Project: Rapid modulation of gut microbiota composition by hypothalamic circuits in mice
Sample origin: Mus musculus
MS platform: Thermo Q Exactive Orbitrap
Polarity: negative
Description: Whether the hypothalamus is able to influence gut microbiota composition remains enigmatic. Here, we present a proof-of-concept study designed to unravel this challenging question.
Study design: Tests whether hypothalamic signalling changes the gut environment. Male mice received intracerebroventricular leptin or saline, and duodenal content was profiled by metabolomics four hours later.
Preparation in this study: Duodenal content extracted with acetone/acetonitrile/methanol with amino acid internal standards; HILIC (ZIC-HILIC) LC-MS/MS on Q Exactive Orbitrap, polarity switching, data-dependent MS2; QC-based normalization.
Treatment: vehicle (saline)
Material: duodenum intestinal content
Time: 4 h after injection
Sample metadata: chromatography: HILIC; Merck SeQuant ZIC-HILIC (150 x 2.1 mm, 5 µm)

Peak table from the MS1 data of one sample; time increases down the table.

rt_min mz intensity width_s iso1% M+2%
30.55 183.012 2.3e4 48 - -
30.55 189.042 2.3e4 19 - -
30.61 215.033 3.7e4 68 - -
30.61 90.990 3.1e4 58 - -
30.61 91.024 2.7e4 29 - -
30.61 174.979 2.4e4 32 - -
30.61 132.022 1.8e4 16 - -
30.66 83.026 4.9e5 90 - -
30.66 188.057 3.4e4 42 - -
30.66 255.233 2.1e4 39 - -
30.72 138.032 1.1e5 110 - -
30.72 173.094 3.3e4 29 - -
30.72 148.030 3.2e4 113 - -
30.72 139.931 1.6e4 19 - -
30.72 131.011 1.6e4 19 - -
30.77 92.011 4.4e4 52 - -
30.77 158.047 2.0e4 23 - -
30.82 121.945 8.9e5 39 - -
30.82 182.998 3.2e5 94 - -
30.82 156.006 1.0e5 26 - -
30.82 183.057 6.6e4 175 - -
30.82 61.990 5.9e4 26 - -
30.82 150.032 3.7e4 64 - -
30.82 156.032 2.2e4 45 - -
30.82 160.017 2.2e4 39 - -
30.88 91.028 1.6e5 77 - -
30.88 228.979 8.1e4 48 - -
30.88 229.013 5.1e4 65 - -
30.88 229.088 4.4e4 159 - -
30.88 158.992 3.1e4 23 - -
30.88 327.095 2.6e4 16 - -
30.88 62.993 2.3e4 39 - -
30.93 135.021 4.7e4 116 - -
30.93 112.897 2.7e4 68 - -
30.93 170.047 2.2e4 26 - -
30.93 128.931 2.0e4 29 - -
30.93 183.018 2.0e4 42 - -
30.98 142.974 3.7e4 90 - -
30.98 183.010 3.4e4 81 - -
30.98 189.078 2.2e4 45 - -
